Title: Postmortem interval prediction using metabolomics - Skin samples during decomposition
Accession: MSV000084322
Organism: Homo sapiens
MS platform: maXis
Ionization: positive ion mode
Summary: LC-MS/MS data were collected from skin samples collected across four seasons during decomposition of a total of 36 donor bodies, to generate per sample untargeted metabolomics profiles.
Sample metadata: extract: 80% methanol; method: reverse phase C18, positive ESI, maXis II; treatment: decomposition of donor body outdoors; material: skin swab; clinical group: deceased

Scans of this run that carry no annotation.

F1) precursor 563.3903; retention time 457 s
124.0487 | 11 / 165.0892 | 26 / 207.1010 | 44 / 207.1374 | 100 / 208.1395 | 10 / 249.1484 | 23 / 251.1276 | 24 / 266.1497 | 25 / 267.1583 | 62 / 298.1380 | 70 / 299.1449 | 12 / 337.2346 | 10 / 561.3940 | 39 / 563.3856 | 99

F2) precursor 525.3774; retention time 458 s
116.0730 | 29 / 170.1194 | 74 / 171.1201 | 16 / 189.1077 | 15 / 197.1180 | 52 / 215.1306 | 100 / 225.1104 | 81 / 227.1265 | 23 / 243.1224 | 29 / 244.1556 | 27 / 339.2849 | 22 / 508.3991 | 94 / 509.3998 | 37 / 523.3230 | 17

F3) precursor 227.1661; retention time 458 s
81.0762 | 13 / 99.0500 | 24 / 109.0994 | 29 / 123.0836 | 12 / 125.1011 | 24 / 127.1139 | 78 / 151.1142 | 47 / 169.1211 | 14 / 173.1388 | 15 / 187.1385 | 19 / 191.1301 | 27 / 192.1499 | 12 / 209.1499 | 100 / 210.1610 | 20

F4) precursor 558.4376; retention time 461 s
99.0467 | 3 / 127.1075 | 3 / 149.1371 | 3 / 151.1176 | 2 / 169.1290 | 2 / 191.1461 | 4 / 209.1531 | 23 / 210.1541 | 3 / 227.1648 | 100 / 228.1682 | 19 / 229.1409 | 2 / 242.2202 | 3 / 306.2070 | 4 / 556.4088 | 2

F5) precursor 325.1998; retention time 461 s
81.0656 | 13 / 99.0847 | 9 / 99.1273 | 8 / 119.0806 | 9 / 125.1406 | 10 / 153.1011 | 8 / 190.1652 | 11 / 225.1819 | 13 / 245.1932 | 9 / 245.2251 | 11 / 263.2385 | 11 / 265.2432 | 8 / 323.2970 | 15 / 325.1989 | 100

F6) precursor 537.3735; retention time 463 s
179.1033 | 23 / 223.0982 | 26 / 224.2005 | 30 / 229.1495 | 26 / 242.2136 | 22 / 265.1423 | 45 / 277.1999 | 18 / 277.2280 | 21 / 295.2201 | 40 / 339.2789 | 17 / 519.3983 | 18 / 534.3982 | 18 / 535.3603 | 100 / 537.3718 | 52

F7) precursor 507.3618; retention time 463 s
133.0887 | 42 / 177.1222 | 40 / 194.1563 | 97 / 213.1432 | 65 / 221.1205 | 38 / 229.1445 | 67 / 235.1072 | 35 / 235.1343 | 100 / 279.2326 | 56 / 321.2811 | 66 / 337.2737 | 55 / 491.3316 | 37 / 505.3458 | 71 / 505.3788 | 88

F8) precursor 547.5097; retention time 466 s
95.0789 | 38 / 189.1145 | 36 / 209.0908 | 35 / 253.1761 | 81 / 265.2511 | 69 / 267.1375 | 50 / 279.2319 | 52 / 337.2763 | 63 / 529.5018 | 97 / 545.3418 | 98 / 545.3804 | 43 / 545.4248 | 73 / 545.4827 | 36 / 547.5043 | 100

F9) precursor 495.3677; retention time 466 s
95.0799 | 10 / 181.1221 | 9 / 207.1042 | 8 / 213.1484 | 100 / 214.1529 | 20 / 263.2378 | 8 / 279.2288 | 8 / 295.2242 | 20 / 296.2330 | 11 / 321.2698 | 30 / 322.2834 | 10 / 397.2807 | 14 / 493.3586 | 20 / 495.3612 | 51

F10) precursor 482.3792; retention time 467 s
97.0882 | 13 / 109.1064 | 12 / 125.1007 | 11 / 168.1408 | 100 / 186.1499 | 19 / 189.1178 | 14 / 201.1173 | 14 / 201.1459 | 20 / 202.1503 | 29 / 295.2300 | 11 / 467.3765 | 11 / 479.3373 | 15 / 480.3091 | 24 / 480.3581 | 12

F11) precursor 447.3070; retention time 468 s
102.0563 | 4 / 109.0969 | 4 / 139.0628 | 5 / 167.0682 | 13 / 195.0946 | 6 / 245.1519 | 4 / 303.1850 | 11 / 303.2281 | 100 / 304.2338 | 25 / 305.2362 | 6 / 427.3051 | 4 / 445.2321 | 10 / 445.3261 | 7 / 447.3027 | 24

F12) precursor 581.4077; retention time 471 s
133.1006 | 16 / 189.0935 | 15 / 299.1508 | 100 / 300.1544 | 26 / 339.2378 | 13 / 339.2903 | 66 / 340.2831 | 19 / 562.4533 | 12 / 563.3849 | 28 / 564.3994 | 16 / 565.4022 | 20 / 578.4384 | 11 / 579.3761 | 25 / 579.4033 | 26

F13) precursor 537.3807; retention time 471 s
175.1585 | 30 / 179.1074 | 48 / 184.1365 | 43 / 193.1309 | 33 / 223.0986 | 33 / 239.1287 | 53 / 261.1154 | 40 / 261.1328 | 35 / 270.0977 | 57 / 281.2062 | 33 / 534.3405 | 37 / 535.2866 | 37 / 535.3676 | 84 / 537.3746 | 100

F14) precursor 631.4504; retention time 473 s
239.2397 | 7 / 277.1835 | 8 / 279.2381 | 9 / 315.2940 | 14 / 316.2375 | 8 / 319.2277 | 10 / 333.1940 | 16 / 335.2183 | 10 / 615.4646 | 10 / 628.4124 | 9 / 628.4470 | 13 / 629.3654 | 9 / 629.4432 | 25 / 631.4504 | 100

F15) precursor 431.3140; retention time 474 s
105.0723 | 18 / 107.0405 | 17 / 115.0803 | 16 / 175.0981 | 16 / 216.1581 | 18 / 234.1554 | 13 / 297.2652 | 18 / 298.2898 | 14 / 413.3333 | 17 / 413.3578 | 16 / 413.3965 | 15 / 429.3276 | 14 / 429.3761 | 14 / 431.3181 | 100

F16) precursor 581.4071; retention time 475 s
166.1151 | 31 / 225.1154 | 34 / 271.2341 | 29 / 277.2135 | 31 / 291.1878 | 30 / 299.1472 | 68 / 339.2954 | 65 / 340.2971 | 27 / 408.3437 | 38 / 563.3566 | 45 / 563.4031 | 100 / 564.3856 | 48 / 578.4346 | 27 / 579.4169 | 39

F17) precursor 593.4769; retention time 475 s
95.0875 | 27 / 211.1323 | 30 / 267.1586 | 27 / 275.2024 | 55 / 277.2127 | 43 / 279.2300 | 60 / 291.1895 | 35 / 293.2087 | 70 / 297.2480 | 68 / 300.1999 | 27 / 309.2099 | 29 / 311.2036 | 39 / 425.3254 | 25 / 591.4222 | 100

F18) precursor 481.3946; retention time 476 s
105.0533 | 38 / 168.1018 | 43 / 168.1353 | 100 / 177.1298 | 73 / 183.0995 | 49 / 202.1383 | 45 / 206.1147 | 41 / 231.1416 | 41 / 235.1846 | 40 / 278.2007 | 46 / 295.2269 | 55 / 349.2062 | 40 / 351.3065 | 39 / 479.3369 | 77

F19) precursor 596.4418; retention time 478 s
128.1042 | 71 / 141.0826 | 55 / 275.2023 | 54 / 279.2188 | 63 / 282.2075 | 85 / 293.2028 | 63 / 295.2246 | 100 / 297.2453 | 89 / 300.2248 | 53 / 575.4263 | 55 / 593.4466 | 100 / 593.4911 | 69 / 594.4198 | 81 / 594.4911 | 87

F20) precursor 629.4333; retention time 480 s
239.1654 | 8 / 275.1628 | 7 / 279.2336 | 7 / 297.2446 | 12 / 311.2283 | 10 / 319.1852 | 9 / 319.2281 | 20 / 331.1917 | 12 / 333.2084 | 27 / 334.2061 | 8 / 335.2076 | 12 / 611.4005 | 9 / 627.4232 | 35 / 629.4302 | 100

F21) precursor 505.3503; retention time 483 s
97.1087 | 3 / 211.0960 | 3 / 279.2269 | 3 / 293.2169 | 2 / 295.2711 | 5 / 303.2253 | 2 / 335.2141 | 3 / 361.2721 | 100 / 362.2760 | 20 / 363.2789 | 3 / 368.4381 | 2 / 503.2998 | 2 / 503.3341 | 5 / 505.3480 | 71

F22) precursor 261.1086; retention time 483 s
153.1366 | 6 / 261.1119 | 100

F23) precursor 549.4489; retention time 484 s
155.1066 | 30 / 189.1135 | 59 / 235.1274 | 40 / 237.2227 | 24 / 251.2087 | 42 / 269.2083 | 52 / 277.2190 | 100 / 279.2365 | 29 / 295.2253 | 77 / 296.2195 | 25 / 297.2418 | 53 / 377.3465 | 35 / 547.3659 | 74 / 547.4047 | 28

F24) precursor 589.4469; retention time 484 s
189.1171 | 7 / 275.1994 | 5 / 277.2214 | 7 / 279.2309 | 8 / 291.1916 | 18 / 293.2083 | 6 / 294.2321 | 6 / 295.2277 | 6 / 308.2213 | 5 / 309.2132 | 7 / 319.2264 | 12 / 587.3605 | 5 / 587.4194 | 15 / 589.4499 | 100

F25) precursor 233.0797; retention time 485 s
157.1830 | 3 / 215.1799 | 10 / 233.0779 | 100

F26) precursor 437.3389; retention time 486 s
141.0903 | 4 / 154.1221 | 9 / 173.1292 | 11 / 227.0873 | 5 / 243.2088 | 5 / 270.1857 | 4 / 279.2318 | 8 / 282.1931 | 4 / 286.2213 | 4 / 372.2692 | 5 / 417.2535 | 5 / 420.2469 | 6 / 435.3529 | 5 / 437.3434 | 100

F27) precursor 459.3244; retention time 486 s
137.1175 | 6 / 160.0842 | 6 / 166.1269 | 8 / 188.1079 | 6 / 267.0897 | 7 / 275.2652 | 6 / 303.2058 | 7 / 303.2351 | 12 / 304.2329 | 7 / 385.3769 | 5 / 387.2932 | 5 / 437.0567 | 5 / 457.3517 | 6 / 459.3221 | 100

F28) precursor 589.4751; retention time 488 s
207.1313 | 26 / 227.1647 | 12 / 274.2611 | 11 / 275.2081 | 11 / 289.2478 | 11 / 291.2030 | 23 / 293.2110 | 11 / 294.1943 | 14 / 295.2216 | 15 / 297.2259 | 16 / 307.1873 | 15 / 319.2242 | 16 / 586.4193 | 14 / 587.4235 | 100

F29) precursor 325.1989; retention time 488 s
97.0707 | 11 / 109.1051 | 15 / 111.1167 | 16 / 137.1259 | 11 / 139.1144 | 11 / 169.1213 | 8 / 177.1528 | 8 / 265.2481 | 8 / 267.2838 | 11 / 289.2303 | 15 / 291.2354 | 11 / 307.1476 | 9 / 323.3035 | 15 / 325.2012 | 100

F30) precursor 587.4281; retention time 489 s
123.1220 | 27 / 145.1047 | 30 / 177.1284 | 34 / 227.1635 | 100 / 267.1914 | 34 / 278.2287 | 29 / 279.2245 | 33 / 291.1967 | 100 / 295.2305 | 63 / 301.1632 | 34 / 319.2435 | 43 / 571.4379 | 38 / 585.3566 | 46 / 585.4383 | 48

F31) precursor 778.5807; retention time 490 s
222.1476 | 19 / 277.1716 | 20 / 279.2263 | 18 / 308.2240 | 18 / 320.2162 | 19 / 338.2307 | 30 / 339.2467 | 22 / 382.2560 | 21 / 410.2302 | 19 / 410.2521 | 30 / 462.3155 | 17 / 775.5175 | 24 / 776.5778 | 18 / 778.5880 | 100

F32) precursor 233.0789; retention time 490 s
233.0434 | 24 / 233.0825 | 100 / 233.4031 | 4

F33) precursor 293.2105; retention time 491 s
95.0493 | 25 / 99.0758 | 16 / 101.0033 | 21 / 151.1089 | 59 / 167.1029 | 19 / 179.1496 | 16 / 194.1706 | 15 / 195.0906 | 21 / 211.1567 | 22 / 224.1508 | 18 / 231.1816 | 18 / 277.2215 | 26 / 291.2002 | 15 / 293.2140 | 100

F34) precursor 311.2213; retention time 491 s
97.0630 | 32 / 113.0972 | 29 / 125.0773 | 29 / 131.0889 | 29 / 155.1060 | 30 / 164.1170 | 47 / 176.1598 | 32 / 189.1184 | 56 / 203.1205 | 36 / 211.1671 | 63 / 257.1967 | 48 / 275.2057 | 63 / 293.2234 | 59 / 295.2328 | 100

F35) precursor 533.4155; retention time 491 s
185.1085 | 12 / 221.1187 | 14 / 223.1902 | 13 / 249.1798 | 12 / 297.1867 | 14 / 299.2314 | 12 / 335.1919 | 11 / 338.2879 | 12 / 341.2658 | 11 / 397.3346 | 12 / 515.4051 | 15 / 531.3425 | 11 / 531.3907 | 15 / 533.4077 | 100

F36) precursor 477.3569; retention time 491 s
95.0886 | 17 / 98.0526 | 15 / 153.0182 | 16 / 178.0976 | 14 / 207.0947 | 18 / 221.1151 | 37 / 253.1697 | 15 / 303.1779 | 17 / 331.2592 | 16 / 336.1919 | 17 / 363.2638 | 17 / 474.3144 | 14 / 475.3237 | 23 / 477.3542 | 100

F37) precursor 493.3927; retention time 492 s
123.0405 | 23 / 175.1103 | 22 / 183.1032 | 22 / 199.1365 | 32 / 207.1613 | 30 / 212.1035 | 24 / 213.1530 | 46 / 215.0955 | 24 / 230.1814 | 36 / 401.3243 | 26 / 476.3646 | 27 / 476.4043 | 22 / 491.3318 | 32 / 491.3669 | 100

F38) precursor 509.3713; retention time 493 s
130.1289 | 21 / 191.0976 | 24 / 196.1564 | 27 / 227.1225 | 40 / 229.1369 | 26 / 229.1605 | 27 / 321.2631 | 30 / 337.2643 | 32 / 339.2873 | 28 / 491.3004 | 31 / 491.3699 | 53 / 492.3637 | 21 / 507.3011 | 26 / 507.3632 | 100

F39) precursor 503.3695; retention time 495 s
123.0876 | 11 / 163.1496 | 9 / 167.1606 | 10 / 181.1183 | 13 / 211.1371 | 12 / 221.1280 | 9 / 226.1304 | 10 / 229.1085 | 10 / 229.1419 | 16 / 403.2987 | 9 / 486.3144 | 12 / 500.4081 | 10 / 501.3707 | 15 / 503.3738 | 100

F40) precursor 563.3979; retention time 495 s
97.0694 | 62 / 139.1097 | 68 / 192.1385 | 58 / 247.1674 | 76 / 267.1574 | 96 / 282.1281 | 59 / 289.1633 | 67 / 289.2007 | 100 / 295.2222 | 87 / 298.1412 | 90 / 377.2633 | 68 / 435.2845 | 55 / 542.4614 | 70 / 561.4059 | 76

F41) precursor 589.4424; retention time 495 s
207.1065 | 17 / 207.1362 | 17 / 209.1615 | 29 / 235.1765 | 26 / 277.2168 | 94 / 278.2208 | 23 / 291.1906 | 25 / 295.2321 | 71 / 297.2357 | 17 / 306.2083 | 74 / 307.1618 | 23 / 307.1904 | 16 / 319.2323 | 21 / 587.4299 | 100

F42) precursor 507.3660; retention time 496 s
170.1184 | 13 / 180.0989 | 6 / 186.1867 | 5 / 196.1689 | 8 / 228.1636 | 12 / 252.1866 | 5 / 289.1791 | 5 / 297.2786 | 6 / 313.2626 | 5 / 323.2693 | 5 / 333.3044 | 5 / 504.3960 | 9 / 505.3835 | 10 / 507.3694 | 100

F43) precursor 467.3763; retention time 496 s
97.1047 | 57 / 123.1102 | 100 / 155.0938 | 54 / 184.1902 | 54 / 186.1425 | 76 / 238.1004 | 69 / 247.2429 | 55 / 277.2256 | 65 / 281.2547 | 56 / 295.2163 | 61 / 297.2798 | 89 / 465.3240 | 91 / 465.3776 | 70 / 465.4198 | 61

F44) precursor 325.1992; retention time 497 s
109.1057 | 11 / 137.0837 | 10 / 169.1400 | 10 / 171.1201 | 13 / 179.1927 | 13 / 219.1231 | 13 / 256.2756 | 8 / 261.2275 | 10 / 265.1384 | 8 / 267.2747 | 17 / 270.2789 | 12 / 291.2025 | 8 / 323.2080 | 14 / 325.1948 | 100

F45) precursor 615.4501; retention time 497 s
190.1352 | 13 / 235.0831 | 14 / 253.1680 | 17 / 283.2041 | 11 / 317.1629 | 14 / 317.2090 | 38 / 319.2303 | 22 / 324.2558 | 12 / 335.2227 | 23 / 612.4325 | 15 / 613.3223 | 14 / 613.3860 | 39 / 613.4453 | 82 / 615.4521 | 100

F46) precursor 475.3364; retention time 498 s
107.0896 | 9 / 175.1526 | 10 / 194.0894 | 9 / 194.1685 | 13 / 195.0949 | 15 / 212.1072 | 11 / 213.1660 | 9 / 221.1789 | 9 / 275.1990 | 9 / 293.2095 | 9 / 300.2365 | 10 / 303.2292 | 100 / 304.2093 | 17 / 304.2359 | 24

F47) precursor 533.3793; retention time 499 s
100.0806 | 3 / 167.1059 | 3 / 175.1444 | 4 / 195.0982 | 8 / 233.1996 | 3 / 235.1368 | 5 / 277.2230 | 4 / 285.1720 | 3 / 295.2324 | 4 / 458.3675 | 3 / 504.2692 | 4 / 513.3382 | 3 / 531.3965 | 6 / 533.3813 | 100

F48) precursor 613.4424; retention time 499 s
119.0686 | 6 / 125.0988 | 6 / 229.1458 | 6 / 260.1443 | 5 / 277.2111 | 7 / 281.2173 | 5 / 293.2102 | 6 / 297.2456 | 8 / 317.2087 | 39 / 318.2202 | 6 / 319.2275 | 16 / 320.2264 | 18 / 611.4302 | 20 / 613.4488 | 100

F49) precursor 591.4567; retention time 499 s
95.0874 | 13 / 179.1378 | 16 / 277.2157 | 63 / 278.2247 | 14 / 279.2131 | 16 / 279.2321 | 16 / 289.1913 | 16 / 293.2170 | 16 / 295.2254 | 100 / 296.2125 | 17 / 306.2020 | 15 / 588.4264 | 23 / 589.4479 | 74 / 591.4557 | 66

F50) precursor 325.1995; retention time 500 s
88.0779 | 12 / 121.1063 | 15 / 156.1391 | 6 / 177.1608 | 9 / 185.1240 | 14 / 196.9109 | 16 / 256.2625 | 23 / 277.1664 | 15 / 278.1010 | 13 / 285.2795 | 11 / 305.2736 | 10 / 323.2989 | 28 / 323.3334 | 6 / 325.1978 | 100

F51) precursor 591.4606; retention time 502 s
151.1189 | 21 / 163.1148 | 21 / 189.1139 | 22 / 241.1975 | 21 / 277.2115 | 97 / 278.2207 | 29 / 280.2414 | 20 / 293.2097 | 22 / 295.2184 | 100 / 297.2390 | 38 / 324.1791 | 21 / 589.2904 | 20 / 589.4382 | 75 / 591.4553 | 79

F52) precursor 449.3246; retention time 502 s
157.1056 | 41 / 166.0742 | 37 / 168.1451 | 100 / 193.0999 | 43 / 195.1214 | 37 / 233.1125 | 39 / 239.1672 | 45 / 261.2317 | 39 / 273.2607 | 39 / 303.2346 | 65 / 332.2614 | 41 / 332.2951 | 94 / 333.2911 | 39 / 447.2675 | 46

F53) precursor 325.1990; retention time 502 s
85.0770 | 90 / 94.0763 | 79 / 113.0965 | 100 / 127.1519 | 72 / 143.1080 | 72 / 155.0979 | 92 / 163.1165 | 87 / 167.1051 | 74 / 167.1480 | 75 / 183.0845 | 81 / 199.1574 | 86 / 263.1981 | 74 / 269.2522 | 78 / 307.3041 | 79

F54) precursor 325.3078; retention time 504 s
99.1211 | 63 / 171.1390 | 100 / 180.1340 | 69 / 194.1546 | 66 / 207.1400 | 54 / 234.2174 | 83 / 237.2307 | 96 / 241.2141 | 60 / 270.2533 | 60 / 277.2043 | 41 / 285.0779 | 24 / 306.2511 | 74 / 323.2784 | 66 / 323.3265 | 44

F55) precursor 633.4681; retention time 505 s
221.1128 | 12 / 237.1107 | 17 / 277.2197 | 18 / 335.2318 | 12 / 337.2353 | 15 / 337.2739 | 42 / 351.2464 | 21 / 503.3303 | 35 / 504.3369 | 19 / 613.4793 | 28 / 614.4792 | 14 / 615.4958 | 23 / 631.4392 | 41 / 633.4666 | 100

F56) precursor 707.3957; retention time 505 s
159.1364 | 33 / 175.1350 | 43 / 189.1102 | 47 / 233.1746 | 32 / 263.1314 | 31 / 291.1970 | 49 / 294.2055 | 32 / 297.0320 | 64 / 315.0387 | 68 / 335.1821 | 34 / 407.2505 | 32 / 651.3378 | 32 / 704.5343 | 47 / 705.4822 | 100

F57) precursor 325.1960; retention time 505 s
95.0768 | 8 / 122.1073 | 13 / 133.1082 | 12 / 151.0635 | 13 / 191.1420 | 9 / 217.1930 | 10 / 249.1161 | 10 / 250.1783 | 13 / 263.1983 | 9 / 265.2498 | 20 / 298.2412 | 9 / 318.8302 | 10 / 323.1677 | 12 / 325.1948 | 100

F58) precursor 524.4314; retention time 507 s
114.1267 | 44 / 125.1011 | 54 / 184.1357 | 100 / 185.1390 | 42 / 210.1814 | 83 / 212.2006 | 69 / 227.1229 | 85 / 240.1726 | 37 / 243.1591 | 65 / 245.2283 | 42 / 323.2724 | 56 / 323.3034 | 63 / 324.3080 | 61 / 522.3719 | 48

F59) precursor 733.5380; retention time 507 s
117.0908 | 10 / 176.1315 | 8 / 249.1263 | 5 / 293.2091 | 5 / 375.2438 | 11 / 419.2603 | 5 / 420.2433 | 7 / 568.4920 | 5 / 730.4732 | 6 / 730.5027 | 8 / 730.5438 | 7 / 731.4663 | 19 / 731.5084 | 17 / 733.5338 | 100

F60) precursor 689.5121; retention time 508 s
87.0443 | 2 / 140.1132 | 2 / 177.1509 | 3 / 279.1968 | 3 / 293.2283 | 3 / 297.0247 | 3 / 310.2309 | 3 / 315.0418 | 3 / 449.2969 | 3 / 483.8433 | 2 / 559.3372 | 3 / 674.4614 | 2 / 687.4679 | 19 / 689.5172 | 100

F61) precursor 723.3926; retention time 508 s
140.1064 | 11 / 143.1043 | 13 / 173.0660 | 10 / 227.1305 | 13 / 284.1924 | 11 / 439.2717 | 11 / 561.3638 | 11 / 611.2554 | 13 / 667.3495 | 10 / 720.5577 | 14 / 721.3558 | 14 / 721.4227 | 17 / 721.5150 | 14 / 723.3865 | 100

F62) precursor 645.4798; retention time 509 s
263.2390 | 2 / 289.1539 | 2 / 291.1896 | 3 / 292.2101 | 2 / 319.2253 | 2 / 333.1902 | 3 / 335.1794 | 3 / 336.1552 | 2 / 374.2283 | 2 / 458.3422 | 2 / 629.4707 | 2 / 642.4514 | 2 / 643.4167 | 3 / 645.4868 | 100

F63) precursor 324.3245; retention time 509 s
93.0717 | 100 / 109.0864 | 63 / 114.0576 | 64 / 121.0924 | 58 / 137.1362 | 81 / 147.1209 | 51 / 167.1395 | 83 / 173.0766 | 70 / 205.1440 | 81 / 209.1092 | 56 / 225.1568 | 60 / 247.2219 | 50 / 309.2000 | 65 / 322.2680 | 64

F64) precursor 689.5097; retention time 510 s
115.0777 | 23 / 137.0043 | 20 / 233.1704 | 27 / 275.2008 | 22 / 290.2135 | 21 / 320.2364 | 27 / 337.2374 | 27 / 353.2281 | 24 / 407.2115 | 32 / 561.3705 | 62 / 686.4019 | 21 / 686.5086 | 22 / 687.4029 | 24 / 687.4862 | 100

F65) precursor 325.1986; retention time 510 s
89.0765 | 17 / 99.0833 | 14 / 125.1316 | 18 / 140.1161 | 14 / 167.1047 | 15 / 247.2169 | 11 / 269.1388 | 13 / 289.1341 | 14 / 289.2306 | 13 / 308.1492 | 12 / 309.1837 | 14 / 309.2401 | 12 / 323.3043 | 11 / 325.1959 | 100

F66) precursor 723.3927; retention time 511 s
227.1333 | 31 / 249.1958 | 23 / 261.1782 | 23 / 263.2426 | 22 / 279.2265 | 25 / 395.2885 | 28 / 439.2802 | 25 / 509.3700 | 24 / 667.3477 | 30 / 720.5258 | 57 / 721.4684 | 35 / 721.4979 | 27 / 721.5627 | 22 / 723.3874 | 100

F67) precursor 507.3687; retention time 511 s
97.1054 | 23 / 191.0992 | 20 / 213.1018 | 20 / 229.1401 | 36 / 235.1257 | 31 / 323.2814 | 22 / 335.2234 | 22 / 347.2487 | 20 / 487.4498 | 25 / 491.3762 | 29 / 504.4558 | 32 / 505.2914 | 20 / 505.4090 | 41 / 507.3624 | 100

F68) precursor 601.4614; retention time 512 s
125.1030 | 11 / 220.1403 | 10 / 221.1981 | 11 / 229.1496 | 13 / 279.2387 | 15 / 289.2522 | 11 / 304.1367 | 12 / 309.1869 | 10 / 347.2235 | 15 / 349.1803 | 11 / 400.3746 | 13 / 599.4756 | 14 / 599.5014 | 28 / 601.4602 | 100

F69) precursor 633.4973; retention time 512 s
183.1394 | 40 / 263.1229 | 25 / 275.2019 | 37 / 277.2190 | 36 / 337.2727 | 67 / 339.2899 | 46 / 351.2401 | 25 / 366.2050 | 25 / 615.4941 | 100 / 616.4886 | 33 / 631.4251 | 57 / 631.4584 | 44 / 631.4911 | 65 / 633.4913 | 64

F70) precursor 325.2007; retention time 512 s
123.0757 | 13 / 163.1366 | 5 / 173.9949 | 18 / 191.0997 | 7 / 211.0860 | 10 / 256.2787 | 9 / 297.2085 | 12 / 306.2503 | 5 / 309.2183 | 7 / 323.1770 | 5 / 323.2816 | 8 / 325.2001 | 100

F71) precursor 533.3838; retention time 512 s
189.0826 | 10 / 191.1132 | 13 / 214.1107 | 10 / 217.1938 | 10 / 251.2035 | 10 / 267.1176 | 11 / 279.2259 | 16 / 363.2669 | 9 / 376.2831 | 12 / 432.3401 | 9 / 464.3608 | 10 / 530.4288 | 17 / 531.4285 | 16 / 533.3836 | 100

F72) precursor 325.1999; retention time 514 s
195.1363 | 11 / 207.1363 | 7 / 243.1869 | 9 / 323.2263 | 7 / 325.2013 | 100

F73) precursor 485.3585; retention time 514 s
93.0726 | 7 / 149.1292 | 4 / 182.1543 | 4 / 185.1642 | 7 / 196.1758 | 6 / 203.1528 | 4 / 245.1496 | 5 / 303.2347 | 4 / 313.2580 | 4 / 323.2839 | 8 / 361.3099 | 4 / 465.3582 | 5 / 483.3665 | 10 / 485.3575 | 100

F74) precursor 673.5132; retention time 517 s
131.0390 | 7 / 143.0760 | 9 / 143.1053 | 8 / 161.0991 | 7 / 209.1370 | 7 / 277.2334 | 6 / 279.2197 | 8 / 319.2274 | 7 / 333.2003 | 11 / 375.2160 | 8 / 375.2425 | 11 / 671.3918 | 12 / 671.4815 | 60 / 673.5062 | 100

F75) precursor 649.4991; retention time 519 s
249.1043 | 79 / 275.2079 | 42 / 279.2395 | 39 / 337.0972 | 49 / 339.2809 | 61 / 341.2886 | 35 / 351.2544 | 35 / 354.2752 | 39 / 355.2839 | 45 / 505.3287 | 81 / 531.3726 | 35 / 613.4724 | 47 / 631.5020 | 42 / 647.4610 | 100

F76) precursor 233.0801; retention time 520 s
107.0876 | 100

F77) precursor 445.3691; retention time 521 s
163.0729 | 26 / 164.1136 | 25 / 165.0921 | 77 / 171.1116 | 23 / 175.0708 | 40 / 177.0318 | 26 / 182.1180 | 35 / 185.1332 | 36 / 189.1304 | 31 / 231.0323 | 23 / 277.0469 | 33 / 427.3679 | 100 / 443.3195 | 50 / 443.3546 | 32

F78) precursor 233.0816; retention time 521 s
125.1036 | 10 / 233.0825 | 100

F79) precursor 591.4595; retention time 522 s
193.1352 | 8 / 207.1436 | 10 / 277.2177 | 9 / 293.1983 | 8 / 297.2503 | 9 / 297.2803 | 13 / 309.2546 | 18 / 319.2645 | 7 / 321.2876 | 9 / 335.2220 | 16 / 588.4192 | 14 / 589.4402 | 21 / 589.4907 | 13 / 591.4573 | 100

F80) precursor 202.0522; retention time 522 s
142.0224 | 100 / 184.1232 | 54

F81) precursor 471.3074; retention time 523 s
185.1297 | 12 / 191.1111 | 10 / 199.1305 | 11 / 204.1670 | 10 / 213.1355 | 17 / 213.1599 | 11 / 215.0982 | 13 / 215.1526 | 11 / 223.1413 | 12 / 253.2639 | 13 / 297.2842 | 16 / 309.2748 | 10 / 419.3125 | 9 / 471.3060 | 100

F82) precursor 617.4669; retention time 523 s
165.1361 | 3 / 189.1152 | 3 / 195.1067 | 3 / 207.0992 | 3 / 317.2110 | 4 / 318.2057 | 3 / 319.2250 | 5 / 321.2330 | 4 / 335.2176 | 8 / 337.2393 | 3 / 614.4578 | 3 / 615.3841 | 4 / 615.4556 | 22 / 617.4723 | 100

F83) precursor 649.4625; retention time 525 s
177.0874 | 10 / 195.1017 | 14 / 293.1930 | 10 / 337.1013 | 16 / 337.2726 | 8 / 351.2142 | 8 / 393.2642 | 7 / 433.2680 | 8 / 433.3301 | 47 / 434.3294 | 9 / 459.3404 | 28 / 460.3409 | 11 / 647.4648 | 23 / 649.4675 | 100

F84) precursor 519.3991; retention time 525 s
170.1251 | 11 / 181.1460 | 9 / 226.1502 | 9 / 237.1924 | 9 / 240.1333 | 8 / 251.2109 | 8 / 301.2005 | 8 / 310.2782 | 11 / 337.2853 | 9 / 349.2592 | 9 / 447.2983 | 9 / 505.3091 | 8 / 517.3796 | 25 / 519.4016 | 100

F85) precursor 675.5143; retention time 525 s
149.0648 | 8 / 177.1221 | 11 / 242.1028 | 9 / 252.2482 | 11 / 260.1314 | 8 / 269.1877 | 9 / 297.2447 | 13 / 298.2772 | 10 / 365.1360 | 21 / 393.2936 | 13 / 657.5427 | 8 / 672.4529 | 12 / 673.5034 | 53 / 675.5123 | 100

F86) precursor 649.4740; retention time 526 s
195.0969 | 18 / 264.1667 | 19 / 291.2006 | 24 / 337.1030 | 36 / 351.2516 | 23 / 366.2483 | 22 / 367.2376 | 19 / 433.3342 | 39 / 459.3466 | 27 / 631.5000 | 22 / 646.4277 | 24 / 646.5032 | 26 / 647.4876 | 100 / 647.5408 | 22

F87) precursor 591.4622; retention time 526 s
189.1173 | 13 / 201.1333 | 13 / 207.1350 | 11 / 275.1893 | 16 / 279.2349 | 12 / 291.1965 | 15 / 295.2135 | 14 / 321.2825 | 21 / 335.2115 | 22 / 337.2779 | 20 / 588.4244 | 16 / 589.4197 | 18 / 589.4742 | 15 / 591.4631 | 100

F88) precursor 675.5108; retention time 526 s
112.0732 | 10 / 197.1759 | 11 / 199.1601 | 10 / 323.2897 | 13 / 337.1193 | 20 / 365.1284 | 12 / 393.2343 | 11 / 393.3298 | 10 / 671.3677 | 9 / 672.3814 | 12 / 672.4838 | 25 / 672.5304 | 9 / 673.5037 | 62 / 675.5115 | 100

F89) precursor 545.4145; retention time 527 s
122.0925 | 7 / 251.1615 | 7 / 268.2026 | 8 / 289.1371 | 7 / 290.2197 | 12 / 291.1876 | 13 / 292.1969 | 13 / 293.2232 | 8 / 308.2280 | 7 / 319.2214 | 7 / 320.2270 | 8 / 337.0518 | 7 / 543.4067 | 11 / 545.4142 | 100

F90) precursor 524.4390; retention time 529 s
128.1145 | 54 / 139.0846 | 62 / 155.1113 | 71 / 173.1181 | 81 / 210.1753 | 62 / 224.1893 | 78 / 225.2018 | 68 / 242.1992 | 84 / 258.2033 | 55 / 260.2098 | 100 / 277.1873 | 68 / 339.3023 | 64 / 506.4632 | 92 / 522.4424 | 59

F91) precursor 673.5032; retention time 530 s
105.0268 | 9 / 127.0811 | 8 / 157.1095 | 7 / 184.0736 | 10 / 298.2416 | 8 / 337.2744 | 7 / 378.2661 | 14 / 381.3266 | 9 / 390.2773 | 8 / 563.3408 | 9 / 563.4277 | 10 / 616.5583 | 8 / 671.5026 | 18 / 673.4951 | 100
